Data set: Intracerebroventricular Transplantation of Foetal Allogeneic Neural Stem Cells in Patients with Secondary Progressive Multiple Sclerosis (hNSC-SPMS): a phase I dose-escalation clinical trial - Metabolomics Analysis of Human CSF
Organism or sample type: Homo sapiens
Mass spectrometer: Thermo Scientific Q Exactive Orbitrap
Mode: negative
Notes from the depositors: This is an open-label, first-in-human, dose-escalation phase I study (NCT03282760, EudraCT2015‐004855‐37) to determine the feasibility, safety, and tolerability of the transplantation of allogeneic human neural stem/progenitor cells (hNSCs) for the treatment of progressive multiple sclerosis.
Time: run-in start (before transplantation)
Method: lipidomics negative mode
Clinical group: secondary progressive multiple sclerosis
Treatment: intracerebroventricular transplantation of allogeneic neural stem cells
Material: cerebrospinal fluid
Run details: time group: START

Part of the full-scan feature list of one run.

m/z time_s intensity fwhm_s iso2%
236.140 179 3.5e4 6 -
613.076 179 8.7e4 4 -
351.252 179 3.9e4 3 -
201.936 179 3.7e4 3 -
422.047 179 3.2e4 3 -
641.572 180 1.1e5 4 -
425.277 180 7.6e4 6 -
172.097 180 3.1e4 4 -
157.035 180 2.7e4 6 -
894.205 180 1.2e5 3 -
403.307 180 6.5e4 6 -
896.203 180 6.3e4 2 -
867.187 180 5.5e4 2 -
159.975 180 4.2e4 34 -
375.025 180 3.8e4 8 -
225.124 180 3.5e4 9 -
731.119 180 3.3e4 5 -
180.102 180 3.2e4 12 -
878.216 180 3.2e4 6 -
190.098 180 2.9e4 3 -
718.106 180 2.8e4 6 -
571.112 181 7.6e4 9 49
641.107 181 6.8e4 8 -
228.160 181 6.7e4 80 -
178.098 181 6.5e4 54 -
195.113 181 5.2e4 54 -
254.074 181 4.1e4 3 -
309.280 181 4.0e4 4 -
317.019 181 3.9e4 7 -
144.065 181 2.3e4 7 -
1208.251 181 5.3e4 6 -
211.108 181 4.6e4 8 -
714.054 181 4.1e4 9 -
247.044 181 3.6e4 5 -
305.964 182 1.0e5 4 -
589.070 182 1.0e5 4 -
1147.277 182 9.7e4 4 86
453.038 182 8.8e4 4 -
274.972 182 8.6e4 5 -
389.058 182 7.5e4 5 -
771.116 182 7.4e4 5 65
657.141 182 7.3e4 5 -
1356.280 182 7.1e4 5 -
710.165 182 6.7e4 7 -
538.133 182 5.7e4 4 -
703.144 182 5.3e4 4 -
306.961 182 5.1e4 6 -
1207.252 182 4.3e4 5 -
694.125 182 3.4e4 3 -
167.044 183 1.2e5 23 -
519.842 183 1.1e5 5 -
232.924 183 7.8e4 4 -
479.073 183 7.8e4 4 -
522.317 183 7.4e4 4 -
168.040 183 7.3e4 25 -
168.036 183 6.3e4 8 -
699.149 183 5.1e4 7 -
657.069 183 5.1e4 5 -
1358.275 183 5.0e4 5 -
693.124 183 4.7e4 3 -
681.150 183 4.3e4 7 -
207.087 183 4.0e4 11 -
726.126 183 3.7e4 7 -
433.028 183 2.8e4 3 -
389.095 183 8.0e4 4 -
210.066 183 6.5e4 9 -
698.166 183 5.1e4 3 -
505.107 183 4.6e4 7 -
397.332 183 4.2e4 7 -
439.022 183 3.9e4 5 -
767.205 183 3.7e4 4 -
785.094 183 3.1e4 5 -
405.090 183 3.1e4 4 -
223.120 183 3.0e4 12 -
639.037 183 2.9e4 7 -
643.106 183 2.8e4 4 -
539.093 184 8.3e4 8 -
831.083 184 6.3e4 10 72
1209.247 184 5.0e4 5 -
738.093 184 4.6e4 6 -
642.107 184 4.0e4 7 -
615.161 184 2.7e4 5 -
1345.206 184 1.2e5 3 -
584.047 184 9.5e4 3 -
1357.276 184 7.8e4 5 -
1344.210 184 7.4e4 3 -
563.130 184 6.1e4 6 -
717.105 184 6.0e4 8 -
732.121 184 4.9e4 6 -
1298.310 184 3.9e4 2 -
757.131 185 4.9e4 8 -
297.280 185 4.8e4 6 -
565.017 185 4.5e4 9 -
754.102 185 4.3e4 3 -
522.324 185 3.4e4 3 -
840.576 186 6.0e4 3 -
864.576 186 2.6e4 5 -
223.145 186 6.1e4 43 -
255.135 186 2.8e4 37 -
899.186 186 2.1e4 6 -
816.577 187 7.4e4 4 -
143.045 187 4.7e4 59 -
222.684 187 3.5e4 4 -
248.141 187 2.9e4 33 -
239.445 187 2.3e4 13 -
241.156 187 1.9e4 8 -
367.358 187 4.9e4 4 -
600.098 187 4.3e4 7 -
192.114 187 2.3e4 38 -
202.029 188 3.2e4 9 -
827.142 188 3.1e4 7 -
715.126 188 2.9e4 3 -
219.114 188 2.3e4 26 -
798.127 188 5.2e4 6 -
869.166 188 3.9e4 6 83
687.115 188 8.7e4 8 -
721.126 188 5.6e4 2 89
387.061 188 4.4e4 5 -
817.177 188 3.3e4 4 -
953.124 188 3.0e4 15 -
688.146 188 3.0e4 3 -
873.163 188 1.9e4 3 -
327.094 189 6.9e4 4 -
463.060 189 3.4e4 3 -
174.113 189 2.2e4 52 -
842.589 189 2.0e4 5 -
626.149 189 5.7e4 4 -
817.212 189 4.8e4 3 45
727.109 189 3.4e4 12 -
841.224 189 2.9e4 3 -
661.126 189 2.1e4 2 -
625.149 190 8.3e4 4 -
669.175 190 6.6e4 7 -
655.161 190 3.5e4 7 -
242.061 190 3.0e4 5 -
955.123 190 2.6e4 16 -
449.098 190 2.4e4 10 -
445.354 190 2.3e4 4 -
432.124 190 1.8e4 10 -
227.140 190 1.7e4 33 -
915.600 190 3.7e4 4 -
884.114 190 3.3e4 11 -
1042.244 190 2.9e4 8 -
227.029 190 2.6e4 3 -
188.082 190 2.2e4 7 -
797.127 191 8.9e4 7 -
799.126 191 7.0e4 7 39
824.147 191 6.9e4 7 -
825.146 191 6.7e4 7 -
761.151 191 4.5e4 7 74
151.050 191 2.4e4 31 -
425.364 191 3.8e4 6 -
223.375 192 6.9e4 4 -
222.684 192 3.4e4 3 -
609.154 192 1.8e4 3 -
789.146 192 7.0e4 8 -
750.136 192 1.7e4 6 -
417.192 192 1.7e4 6 -
522.102 192 1.7e4 4 -
524.113 192 1.6e4 5 -
647.130 192 1.4e4 2 -
654.146 192 1.4e4 5 -
790.145 193 6.2e4 8 62
207.113 193 3.9e4 46 -
877.146 193 2.2e4 9 -
234.125 193 1.6e4 6 -
859.091 194 4.0e4 17 -
829.174 194 2.5e4 8 -
858.095 194 3.4e4 14 -
325.311 194 2.7e4 11 -
669.143 194 2.6e4 4 -
835.133 194 2.1e4 6 -
654.088 194 1.1e5 9 27
867.188 194 1.0e5 3 85
878.216 194 9.7e4 3 47
877.216 194 8.9e4 3 -
711.449 194 2.8e4 3 -
317.073 194 1.6e4 4 -
207.087 194 1.4e4 5 -
759.567 195 2.6e4 5 -
439.379 195 2.1e4 10 -
299.051 195 1.9e4 3 -
535.405 195 1.8e4 3 -
956.155 195 8.2e4 6 75
713.053 195 5.1e4 9 -
875.145 195 3.6e4 13 -
715.053 195 2.8e4 10 -
205.098 195 1.3e4 5 -
929.133 196 4.0e4 6 84
212.129 196 3.8e4 48 -
876.146 196 3.3e4 12 -
161.071 196 1.6e4 25 -
243.953 196 1.6e4 35 -
272.151 196 1.3e4 5 -
1117.264 196 1.2e4 3 -
196.109 196 1.1e4 3 -
164.071 196 1.5e4 31 -
205.159 196 1.3e4 4 -
376.988 197 3.2e4 26 -
977.190 197 1.6e4 4 -
827.174 197 4.2e4 8 -
479.374 197 2.0e4 2 -
378.984 198 1.9e4 25 -
191.082 198 1.9e4 26 -
425.041 198 1.9e4 24 -
244.155 198 1.7e4 32 -
150.055 198 1.4e4 24 -
817.159 198 2.0e4 7 -
331.019 198 1.7e4 15 -
202.098 198 1.6e4 26 -
253.156 198 1.4e4 24 -
182.093 198 1.3e4 7 -
339.327 199 7.1e4 5 -
151.087 199 3.4e4 78 -
337.237 199 2.5e4 44 -
288.182 199 2.2e4 47 -
250.156 199 2.1e4 32 -
453.395 199 1.9e4 7 -
177.968 199 1.9e4 34 -
262.156 199 1.8e4 29 -
270.146 199 1.7e4 22 -
390.295 199 1.7e4 19 -
213.124 199 1.4e4 28 -
257.239 199 1.2e4 4 -
154.086 199 9.3e4 69 -
968.227 199 7.7e4 3 85
148.076 199 5.8e4 45 -
299.007 199 5.7e4 25 -
329.022 199 4.7e4 23 -
952.235 199 4.5e4 3 48
943.204 199 4.5e4 3 -
942.208 199 4.0e4 3 -
222.125 199 3.8e4 29 -
286.166 199 3.7e4 47 -
615.161 199 3.1e4 4 -
139.087 199 2.9e4 38 -
236.140 199 2.7e4 38 -
210.124 199 2.4e4 28 -
271.941 199 2.2e4 30 -
393.963 199 2.1e4 24 -
365.267 199 2.1e4 39 -
234.125 199 2.0e4 20 -
241.156 199 2.0e4 27 -
208.109 199 1.9e4 30 -
265.156 199 1.9e4 15 -
204.114 199 1.8e4 35 -
194.093 199 1.7e4 27 -
211.919 199 1.7e4 18 -
209.093 199 1.4e4 42 -
231.143 199 1.4e4 6 -
198.124 199 1.4e4 41 -
206.093 199 1.3e4 33 -
344.039 199 5.4e4 27 -
941.206 199 4.0e4 3 -
951.236 199 3.9e4 3 -
377.985 199 3.3e4 31 -
564.131 199 2.2e4 3 -
400.999 199 1.9e4 16 -
381.010 199 1.6e4 19 -
175.087 199 1.5e4 30 -
125.071 199 1.4e4 37 -
196.097 199 1.3e4 5 -
761.584 200 6.1e4 3 -
344.999 200 5.2e4 26 -
238.990 200 4.0e4 28 -
767.206 200 3.7e4 4 50
394.982 200 2.1e4 26 -
218.043 200 1.7e4 24 -
346.012 200 1.6e4 26 -
728.109 200 1.4e4 5 -
653.144 200 4.8e4 3 -
318.995 200 2.6e4 27 -
967.196 200 2.6e4 16 -
676.128 200 2.2e4 6 -
284.991 200 2.1e4 25 -
739.480 200 2.0e4 2 -
267.172 200 1.7e4 34 -
220.109 200 1.4e4 27 -
316.979 200 1.4e4 4 -
364.988 200 1.3e4 2 -
135.055 200 1.3e4 28 -
341.208 200 1.3e4 3 -
425.277 200 1.1e4 3 -
283.029 201 1.1e5 26 -
269.013 201 4.9e4 17 -
237.992 201 4.4e4 27 -
533.352 201 4.1e4 34 -
360.017 201 3.2e4 29 -
285.027 201 2.5e4 18 -
361.012 201 2.4e4 29 -
787.599 201 2.1e4 5 -
500.091 201 2.0e4 42 -
1025.164 201 1.7e4 18 93
218.999 201 1.5e4 19 -
317.977 201 1.4e4 29 -
345.034 201 4.5e4 25 -
864.577 201 4.2e4 6 -
790.563 201 2.4e4 3 -
965.197 201 2.4e4 16 -
330.984 201 1.7e4 17 -
467.411 201 1.4e4 3 -
141.052 201 1.2e4 7 -
563.469 202 4.0e4 3 -
353.343 202 3.9e4 5 -
194.981 202 2.8e4 29 -
441.018 202 2.3e4 26 -
669.142 202 2.1e4 6 -
438.822 202 1.0e4 15 -
840.577 202 1.1e5 3 -
896.192 202 7.5e4 5 74
869.166 202 7.0e4 5 88
802.562 202 1.6e4 4 -
815.180 202 7.2e4 5 52
471.300 202 1.1e4 3 -
1042.245 203 3.7e4 3 77
189.007 203 3.0e4 28 -
157.061 203 3.0e4 76 -
365.032 203 2.9e4 15 -
866.591 203 2.1e4 6 -
284.031 203 2.0e4 23 -
1017.225 203 1.9e4 2 -
1015.226 203 1.7e4 3 -
267.136 203 1.3e4 6 -
330.023 203 1.4e4 19 -
819.552 203 1.4e4 2 -
379.004 204 3.3e4 28 -
147.055 204 1.1e4 9 -
842.591 204 4.6e4 7 -
172.993 204 2.0e4 24 -
535.411 204 2.0e4 6 -
205.098 204 1.4e4 16 -
127.087 204 1.2e4 60 -
215.093 204 1.1e4 5 -
231.143 205 1.2e4 44 -
203.059 205 1.1e4 10 -
243.054 205 1.0e4 11 -
367.358 205 6.5e4 5 -
304.979 205 1.1e4 3 -
222.682 206 1.9e4 4 -
669.120 206 1.5e4 7 -
194.118 206 1.1e4 13 -
226.108 206 1.0e4 17 -
1116.265 206 2.0e4 2 86
900.596 206 1.8e4 2 -
210.113 206 1.8e4 37 -
229.930 206 1.6e4 30 -
196.109 206 1.2e4 20 -
159.014 206 2.9e4 34 -
804.577 206 2.1e4 7 -
794.549 206 1.8e4 4 -
272.151 206 1.2e4 24 -
185.081 206 1.2e4 3 -
821.568 207 2.5e4 4 -
646.132 207 1.1e4 11 -
271.228 207 1.0e4 11 -
195.077 207 9.9e3 21 -
519.391 207 4.6e4 17 -
868.608 207 3.5e4 3 -
381.374 207 3.0e4 5 -
156.066 207 1.3e4 66 -
146.081 207 1.1e4 46 -
238.145 207 9.9e3 4 -
844.608 208 4.2e4 5 -
509.362 208 4.0e4 16 -
222.977 208 3.6e4 28 -
254.949 208 2.1e4 28 -
364.989 208 1.5e4 17 -
223.108 208 1.4e4 16 -
156.980 208 1.2e4 20 -
316.979 208 1.1e4 10 -
196.097 208 1.1e4 20 -
299.259 208 1.0e4 4 -
315.006 208 9.9e3 8 -
380.005 208 9.5e3 9 -
168.077 208 9.2e3 3 -
534.409 208 1.1e5 22 -
189.984 208 2.1e4 31 -
171.014 208 1.3e4 25 -
259.122 208 1.2e4 14 -
185.030 208 9.7e3 12 -
251.140 208 9.5e3 6 -
511.359 209 1.6e4 11 -
1191.281 209 1.1e4 2 -
611.133 209 1.0e4 5 -
169.086 209 9.4e3 4 -
176.960 209 9.0e3 6 -
593.374 209 4.0e4 20 -
510.365 209 1.3e4 21 -
802.598 209 1.3e4 2 -
286.203 209 1.0e4 10 -
270.216 209 1.0e4 6 -
184.010 209 9.7e3 3 -
286.003 210 1.1e4 13 -
968.195 210 9.8e3 4 -
572.112 210 9.8e3 4 -
187.108 210 1.1e4 21 -
774.545 210 1.1e4 2 -
304.979 210 9.1e3 6 -
386.983 210 9.6e3 3 -
142.086 211 1.2e4 16 -
